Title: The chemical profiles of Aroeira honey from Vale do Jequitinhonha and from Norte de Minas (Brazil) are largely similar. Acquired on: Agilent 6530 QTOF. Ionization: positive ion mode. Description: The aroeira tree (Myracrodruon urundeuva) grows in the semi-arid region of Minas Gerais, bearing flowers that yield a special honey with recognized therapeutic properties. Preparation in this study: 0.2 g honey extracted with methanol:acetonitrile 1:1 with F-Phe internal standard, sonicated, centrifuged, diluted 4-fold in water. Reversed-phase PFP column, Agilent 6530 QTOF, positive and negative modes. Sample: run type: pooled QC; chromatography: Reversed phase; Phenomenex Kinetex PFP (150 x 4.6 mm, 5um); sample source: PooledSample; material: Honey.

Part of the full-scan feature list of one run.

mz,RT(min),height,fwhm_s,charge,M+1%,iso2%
622.167,2.58,2.6e3,4,2,56,-
767.229,2.58,2.6e3,6,2,85,-
435.639,2.58,2.5e3,4,-,-,-
1100.338,2.58,2.3e3,6,2,72,-
696.217,2.58,2.3e3,3,-,-,-
184.074,2.58,2.2e3,3,-,-,-
279.125,2.58,2.1e3,6,-,-,-
1010.308,2.58,2.1e3,6,2,88,-
385.094,2.58,1.9e3,4,-,-,-
298.114,2.58,1.9e3,4,-,-,-
166.057,2.58,1.8e3,8,-,-,-
247.040,2.58,1.8e3,4,-,-,-
856.241,2.58,1.5e3,6,2,70,-
370.588,2.58,1.4e3,3,-,-,-
1001.303,2.58,1.4e3,5,1,80,-
202.108,2.58,1.4e3,4,-,-,-
106.065,2.58,1.3e3,3,-,-,-
1262.390,2.58,1.3e3,6,2,76,-
277.050,2.58,1.2e3,3,-,-,-
460.160,2.58,1.2e3,2,-,-,-
1108.328,2.58,1.1e3,5,-,-,-
216.123,2.58,1.1e3,3,-,-,-
923.011,2.58,1.0e3,3,-,-,-
114.092,2.59,4.8e3,3,-,-,-
416.167,2.59,4.5e3,3,-,-,-
597.686,2.59,1.1e3,3,-,-,-
694.693,2.59,1.0e3,3,-,-,-
1190.872,2.60,2.7e3,7,-,-,-
1101.351,2.60,2.7e3,6,-,-,-
946.274,2.60,2.4e3,8,2,65,-
1181.367,2.60,1.5e3,6,2,102,-
867.242,2.60,1.5e3,10,-,-,-
1337.422,2.60,1.1e3,7,-,-,-
1433.441,2.60,1.0e3,4,-,-,-
1013.317,2.61,4.8e3,8,1,44,-
1027.298,2.61,1.9e3,6,2,77,-
1271.397,2.61,1.4e3,8,2,91,-
379.178,2.61,1.3e3,4,-,-,-
168.072,2.61,1.1e3,4,-,-,-
235.167,2.61,2.4e3,3,-,-,-
1175.371,2.61,2.1e3,9,1,50,-
694.188,2.61,1.3e3,9,-,-,-
1280.401,2.62,4.3e3,5,2,102,-
602.230,2.62,2.6e3,2,-,-,-
184.070,2.62,2.1e3,4,-,-,-
773.106,2.62,1.3e3,4,-,-,-
1353.432,2.62,1.3e3,4,-,-,-
720.139,2.62,1.1e3,6,-,-,-
644.239,2.63,3.0e3,5,1,46,-
1288.389,2.63,2.2e3,4,2,118,-
285.055,2.63,2.0e3,2,-,-,-
1355.433,2.63,1.2e3,3,-,-,-
1369.413,2.63,1.1e3,3,2,113,-
644.235,2.64,4.7e3,4,1,29,-
110.071,2.64,3.4e3,9,-,-,-
1272.411,2.64,1.8e3,4,2,130,-
1035.314,2.64,1.5e3,4,-,-,-
776.815,2.64,1.4e3,5,-,-,-
1532.479,2.64,1.1e3,4,2,112,-
687.215,2.65,3.2e3,10,2,50,-
871.252,2.65,2.2e3,4,-,-,-
1361.425,2.65,1.9e3,5,2,120,-
1101.855,2.65,1.9e3,7,2,86,-
156.076,2.65,1.6e3,6,-,-,-
783.223,2.65,1.2e3,5,2,99,-
865.249,2.66,4.7e3,9,2,72,-
1117.331,2.66,3.7e3,6,2,80,-
705.187,2.66,3.1e3,11,1,45,-
1063.264,2.66,2.7e3,6,1,42,-
439.054,2.66,2.0e3,13,-,-,-
1198.357,2.66,1.9e3,5,1,70,-
270.100,2.66,1.4e3,7,-,-,-
1198.858,2.66,1.4e3,6,2,99,-
244.943,2.66,1.3e3,9,-,-,-
703.197,2.67,4.3e3,6,2,53,-
849.269,2.67,3.0e3,7,2,66,-
1190.370,2.67,2.8e3,7,1,70,-
124.077,2.67,2.2e3,4,-,-,-
297.127,2.67,2.1e3,4,-,-,-
271.043,2.67,1.9e3,10,-,-,-
382.137,2.67,1.8e3,6,-,-,-
358.150,2.67,1.8e3,5,-,-,-
288.110,2.67,4.3e3,4,-,-,-
248.113,2.67,3.9e3,5,-,-,-
356.146,2.67,2.9e3,3,-,-,-
508.163,2.67,2.6e3,4,-,-,-
142.087,2.67,2.5e3,7,-,-,-
613.163,2.67,2.3e3,5,2,73,-
614.684,2.67,2.2e3,7,2,80,-
218.103,2.67,2.0e3,3,-,-,-
273.106,2.67,2.0e3,6,-,-,-
511.127,2.67,1.9e3,9,-,-,-
597.185,2.67,1.5e3,3,1,57,-
351.128,2.67,1.4e3,4,-,-,-
308.139,2.67,1.4e3,5,-,-,-
513.123,2.67,1.4e3,3,-,-,-
423.080,2.67,1.3e3,10,-,-,-
124.039,2.67,1.0e3,4,-,-,-
247.041,2.68,3.8e3,18,-,-,-
396.186,2.68,3.4e3,5,-,-,-
205.082,2.68,3.0e3,5,-,-,-
188.092,2.68,2.8e3,6,-,-,-
901.211,2.68,2.3e3,7,1,38,-
540.228,2.68,2.3e3,4,-,-,-
434.119,2.68,2.3e3,6,-,-,-
287.123,2.68,2.3e3,3,-,-,-
219.021,2.68,1.9e3,4,-,-,-
761.232,2.68,1.9e3,3,-,-,-
453.115,2.68,1.7e3,3,-,-,-
187.070,2.68,1.7e3,4,-,-,-
305.136,2.68,1.7e3,4,-,-,-
549.094,2.68,1.5e3,10,-,-,-
316.142,2.68,1.4e3,2,-,-,-
170.081,2.68,1.3e3,4,-,-,-
376.161,2.68,1.3e3,5,-,-,-
231.019,2.68,1.3e3,21,-,-,-
396.035,2.68,1.2e3,9,-,-,-
323.144,2.68,1.1e3,2,-,-,-
435.135,2.69,4.8e3,6,2,66,-
397.043,2.69,3.5e3,10,-,-,-
530.164,2.69,3.3e3,8,-,-,-
264.143,2.69,3.0e3,4,-,-,-
379.172,2.69,2.8e3,5,-,-,-
245.053,2.69,2.7e3,13,-,-,-
394.170,2.69,2.4e3,5,-,-,-
143.082,2.69,2.4e3,2,-,-,-
522.215,2.69,2.2e3,5,-,-,-
361.081,2.69,2.0e3,7,-,-,-
198.111,2.69,2.0e3,7,-,-,-
721.150,2.69,1.9e3,5,-,-,-
525.655,2.69,1.6e3,8,-,-,-
246.133,2.69,1.4e3,6,-,-,-
398.158,2.69,1.4e3,4,-,-,-
275.993,2.69,1.4e3,15,-,-,-
657.071,2.69,1.4e3,6,-,-,-
428.120,2.69,1.3e3,4,-,-,-
558.089,2.69,1.3e3,6,-,-,-
469.064,2.69,1.2e3,5,-,-,-
690.304,2.69,1.2e3,4,-,-,-
354.106,2.70,4.2e3,4,-,-,-
110.061,2.70,3.7e3,4,-,-,-
146.119,2.70,3.3e3,3,-,-,-
261.029,2.70,3.3e3,9,-,-,-
274.130,2.70,2.6e3,10,-,-,-
370.084,2.70,2.5e3,7,-,-,-
1047.289,2.70,2.5e3,4,1,51,-
156.102,2.70,2.2e3,4,-,-,-
322.119,2.70,2.2e3,8,-,-,-
275.161,2.70,1.9e3,3,-,-,-
345.103,2.70,1.7e3,7,-,-,-
577.106,2.70,1.7e3,4,-,-,-
112.993,2.70,1.7e3,17,-,-,-
526.149,2.70,1.6e3,9,-,-,-
152.071,2.70,1.4e3,9,-,-,-
190.108,2.70,1.4e3,5,-,-,-
664.205,2.71,4.3e3,2,1,42,-
264.076,2.71,3.7e3,6,2,44,-
502.153,2.71,3.7e3,3,-,-,-
579.101,2.71,3.6e3,9,-,-,-
146.117,2.71,3.4e3,3,-,-,-
293.170,2.71,2.6e3,3,-,-,-
117.055,2.71,2.1e3,14,-,-,-
125.048,2.71,1.7e3,6,-,-,-
200.092,2.71,1.5e3,4,-,-,-
184.095,2.71,1.5e3,3,-,-,-
301.050,2.71,1.4e3,18,-,-,-
202.108,2.71,1.2e3,11,-,-,-
292.995,2.71,1.2e3,3,-,-,-
255.072,2.71,1.1e3,6,-,-,-
441.091,2.71,1.1e3,5,-,-,-
201.008,2.72,4.8e3,24,-,-,-
533.155,2.72,3.3e3,4,2,47,-
433.021,2.72,2.8e3,20,-,-,-
291.040,2.72,2.7e3,18,-,-,-
124.991,2.72,2.4e3,9,-,-,-
240.943,2.72,2.0e3,21,-,-,-
379.034,2.72,2.0e3,10,-,-,-
136.043,2.72,1.8e3,6,-,-,-
641.098,2.72,1.7e3,3,-,-,-
318.156,2.72,1.3e3,5,-,-,-
207.027,2.72,1.2e3,9,-,-,-
234.991,2.72,3.4e3,25,-,-,-
739.161,2.72,3.3e3,7,-,-,-
273.073,2.72,2.9e3,8,-,-,-
289.002,2.72,2.7e3,11,-,-,-
759.162,2.72,2.6e3,8,-,-,-
368.111,2.72,2.3e3,4,-,-,-
243.019,2.72,1.9e3,6,-,-,-
361.163,2.72,1.8e3,10,-,-,-
265.023,2.72,1.7e3,3,-,-,-
495.019,2.72,1.6e3,16,-,-,-
199.058,2.72,1.5e3,12,-,-,-
137.059,2.72,1.0e3,2,-,-,-
307.012,2.73,4.1e3,8,-,-,-
277.051,2.73,3.7e3,10,-,-,-
112.076,2.73,2.4e3,18,-,-,-
233.122,2.73,2.3e3,5,-,-,-
265.051,2.73,1.6e3,5,-,-,-
140.963,2.73,1.6e3,32,-,-,-
369.031,2.73,1.6e3,10,-,-,-
885.238,2.73,1.3e3,7,-,-,-
188.969,2.73,1.2e3,4,-,-,-
156.958,2.73,1.2e3,26,-,-,-
354.108,2.74,3.0e3,5,2,63,-
229.030,2.74,1.9e3,21,-,-,-
171.023,2.74,1.7e3,6,-,-,-
132.101,2.74,1.6e3,6,-,-,-
205.030,2.74,1.5e3,6,-,-,-
387.042,2.74,1.5e3,5,-,-,-
435.021,2.74,1.4e3,4,-,-,-
127.073,2.74,1.3e3,14,-,-,-
581.097,2.74,1.2e3,18,-,-,-
136.992,2.74,1.1e3,3,-,-,-
198.970,2.75,4.5e3,20,-,-,-
169.009,2.75,3.9e3,24,-,-,-
295.012,2.75,2.6e3,8,-,-,-
331.061,2.75,2.6e3,19,-,-,-
241.030,2.75,1.7e3,7,-,-,-
168.959,2.75,1.5e3,18,-,-,-
393.103,2.75,1.4e3,4,-,-,-
283.040,2.75,1.3e3,17,-,-,-
140.024,2.75,1.1e3,12,-,-,-
921.213,2.75,1.1e3,5,-,-,-
146.024,2.76,2.5e3,11,-,-,-
279.040,2.76,1.8e3,9,-,-,-
337.106,2.76,1.6e3,8,-,-,-
247.081,2.76,1.5e3,7,-,-,-
183.023,2.76,1.4e3,4,-,-,-
182.535,2.76,1.4e3,10,-,-,-
152.025,2.76,1.2e3,22,-,-,-
273.028,2.76,1.1e3,6,-,-,-
176.968,2.76,1.1e3,16,-,-,-
152.986,2.77,2.9e3,24,-,-,-
161.030,2.77,2.7e3,10,-,-,-
167.022,2.77,2.4e3,19,-,-,-
183.050,2.77,2.2e3,11,-,-,-
369.097,2.77,1.7e3,4,-,-,-
417.052,2.77,1.5e3,3,-,-,-
585.117,2.77,1.4e3,5,-,-,-
182.997,2.78,3.7e3,19,-,-,-
137.018,2.78,1.6e3,6,-,-,-
607.116,2.78,1.2e3,4,-,-,-
129.102,2.78,1.1e3,4,-,-,-
310.148,2.78,2.3e3,11,-,-,-
199.022,2.78,1.9e3,5,-,-,-
114.948,2.79,3.6e3,27,-,-,-
286.093,2.79,2.8e3,19,-,-,-
309.049,2.79,2.3e3,9,-,-,-
110.070,2.79,1.8e3,16,-,-,-
208.104,2.79,1.3e3,3,-,-,-
197.037,2.79,1.1e3,8,-,-,-
307.061,2.80,3.5e3,9,-,-,-
219.018,2.80,3.4e3,29,-,-,-
377.103,2.80,3.0e3,9,-,-,-
124.993,2.80,2.5e3,26,-,-,-
101.008,2.80,2.0e3,20,-,-,-
198.087,2.80,1.9e3,5,-,-,-
274.092,2.80,1.5e3,10,-,-,-
319.151,2.80,1.4e3,7,-,-,-
132.103,2.80,1.2e3,4,-,-,-
337.161,2.80,1.1e3,10,-,-,-
125.021,2.81,4.7e3,8,-,-,-
230.055,2.81,4.4e3,5,-,-,-
185.039,2.81,4.1e3,16,-,-,-
287.071,2.81,3.4e3,8,-,-,-
170.034,2.81,2.9e3,5,-,-,-
325.023,2.81,2.5e3,7,-,-,-
204.980,2.81,2.5e3,6,-,-,-
126.970,2.81,1.9e3,19,-,-,-
200.547,2.81,1.5e3,16,-,-,-
157.049,2.81,1.4e3,10,-,-,-
253.050,2.81,1.2e3,5,-,-,-
151.032,2.81,1.1e3,10,-,-,-
236.990,2.81,1.0e3,4,-,-,-
415.103,2.82,3.9e3,6,-,-,-
337.022,2.82,3.2e3,15,-,-,-
397.094,2.82,2.9e3,7,-,-,-
321.050,2.82,2.7e3,14,-,-,-
158.082,2.82,2.6e3,15,-,-,-
445.113,2.82,2.3e3,4,-,-,-
368.114,2.82,1.6e3,7,-,-,-
427.076,2.82,1.6e3,20,-,-,-
495.079,2.82,1.1e3,4,-,-,-
273.105,2.82,1.0e3,3,-,-,-
173.029,2.83,3.3e3,12,-,-,-
249.030,2.83,3.1e3,7,-,-,-
167.026,2.83,2.5e3,10,-,-,-
208.100,2.83,2.3e3,3,-,-,-
161.027,2.83,2.3e3,13,-,-,-
395.174,2.83,2.0e3,5,-,-,-
577.154,2.83,1.9e3,7,-,-,-
300.978,2.83,1.9e3,7,-,-,-
230.102,2.83,1.7e3,13,-,-,-
417.046,2.83,1.6e3,7,-,-,-
627.123,2.83,1.4e3,7,-,-,-
176.034,2.83,1.3e3,4,-,-,-
137.015,2.83,1.3e3,3,-,-,-
190.106,2.83,1.2e3,9,-,-,-
527.067,2.83,1.1e3,5,-,-,-
585.111,2.83,1.1e3,17,-,-,-
110.048,2.83,4.3e3,5,-,-,-
124.040,2.83,3.2e3,8,-,-,-
295.063,2.83,3.0e3,8,-,-,-
122.096,2.83,2.8e3,3,-,-,-
241.031,2.83,1.4e3,5,-,-,-
467.068,2.83,1.3e3,7,-,-,-
351.073,2.83,1.2e3,5,-,-,-
241.074,2.83,1.1e3,9,-,-,-
174.044,2.83,1.1e3,8,-,-,-
126.948,2.84,4.0e3,27,-,-,-
296.125,2.84,3.9e3,10,1,18,-
145.009,2.84,3.1e3,27,-,-,-
128.986,2.84,3.0e3,8,-,-,-
171.023,2.84,2.0e3,18,-,-,-
131.018,2.84,1.6e3,16,-,-,-
293.071,2.84,1.5e3,7,-,-,-
198.049,2.84,1.3e3,11,-,-,-
322.122,2.84,1.3e3,6,-,-,-
435.060,2.85,4.5e3,4,-,-,-
465.069,2.85,2.6e3,8,-,-,-
390.138,2.85,2.0e3,7,-,-,-
159.023,2.85,1.8e3,24,-,-,-
114.998,2.85,1.7e3,14,-,-,-
325.072,2.85,1.6e3,18,-,-,-
358.137,2.85,1.5e3,4,-,-,-
161.060,2.85,1.4e3,16,-,-,-
103.039,2.85,1.2e3,9,-,-,-
128.962,2.85,1.1e3,8,-,-,-
257.058,2.85,1.1e3,9,-,-,-
319.064,2.86,4.2e3,9,-,-,-
411.093,2.86,2.0e3,9,-,-,-
198.088,2.86,1.9e3,8,-,-,-
382.084,2.86,1.4e3,14,-,-,-
175.022,2.86,1.3e3,8,-,-,-
479.047,2.86,1.3e3,22,-,-,-
219.048,2.86,1.1e3,5,-,-,-
280.062,2.87,3.1e3,5,-,-,-
361.097,2.87,3.1e3,7,-,-,-
133.050,2.87,2.9e3,8,-,-,-
279.164,2.87,1.3e3,5,-,-,-
319.146,2.87,1.2e3,5,-,-,-
140.068,2.87,1.2e3,7,-,-,-
129.072,2.87,1.1e3,7,-,-,-
144.023,2.87,1.1e3,9,-,-,-
277.089,2.88,2.4e3,5,-,-,-
279.042,2.88,2.1e3,8,-,-,-
120.056,2.88,1.8e3,8,-,-,-
279.069,2.88,1.2e3,9,-,-,-
302.086,2.88,1.1e3,5,-,-,-
187.019,2.88,4.1e3,23,-,-,-
422.166,2.88,3.2e3,15,1,23,-
280.065,2.88,2.7e3,4,-,-,-
309.052,2.88,1.4e3,14,-,-,-
511.161,2.88,1.3e3,20,-,-,-
307.102,2.88,1.2e3,3,-,-,-
235.076,2.88,1.2e3,6,-,-,-
298.116,2.88,1.1e3,4,-,-,-
243.021,2.88,1.1e3,6,-,-,-
112.955,2.88,1.0e3,3,-,-,-
597.111,2.89,2.3e3,22,-,-,-
313.102,2.89,2.0e3,5,-,-,-
191.540,2.89,1.9e3,4,-,-,-
205.059,2.89,1.9e3,16,-,-,-
332.967,2.89,1.6e3,28,-,-,-
244.942,2.89,1.5e3,28,-,-,-
366.175,2.89,1.5e3,6,-,-,-
143.083,2.89,1.4e3,4,-,-,-
200.092,2.89,1.4e3,7,-,-,-
435.018,2.89,1.3e3,6,-,-,-
207.032,2.89,1.3e3,8,-,-,-
215.014,2.89,1.2e3,5,-,-,-
325.021,2.89,1.2e3,4,-,-,-
175.017,2.89,1.1e3,5,-,-,-
129.019,2.89,1.0e3,5,-,-,-
497.058,2.90,2.6e3,21,-,-,-
273.075,2.90,1.3e3,4,-,-,-
303.116,2.90,1.2e3,11,-,-,-
109.048,2.91,2.3e3,4,-,-,-
241.944,2.91,2.2e3,14,-,-,-
198.113,2.91,2.1e3,12,-,-,-
241.028,2.91,1.6e3,19,-,-,-
399.082,2.91,1.2e3,15,-,-,-
212.057,2.91,1.2e3,7,-,-,-
337.020,2.91,1.2e3,5,-,-,-
368.105,2.91,1.2e3,3,-,-,-
129.010,2.91,1.2e3,6,-,-,-
331.098,2.91,1.1e3,4,-,-,-
275.998,2.91,1.1e3,3,-,-,-
394.171,2.91,1.0e3,11,-,-,-
289.052,2.92,2.4e3,15,-,-,-
451.031,2.92,2.3e3,23,-,-,-
176.971,2.92,1.2e3,5,-,-,-
263.129,2.92,1.0e3,4,-,-,-
288.111,2.93,2.4e3,6,-,-,-
272.966,2.93,2.4e3,23,-,-,-
333.079,2.93,2.1e3,8,-,-,-
118.920,2.93,1.3e3,6,-,-,-
183.024,2.93,1.1e3,7,-,-,-
137.018,2.94,1.7e3,8,-,-,-
305.135,2.94,1.5e3,19,-,-,-
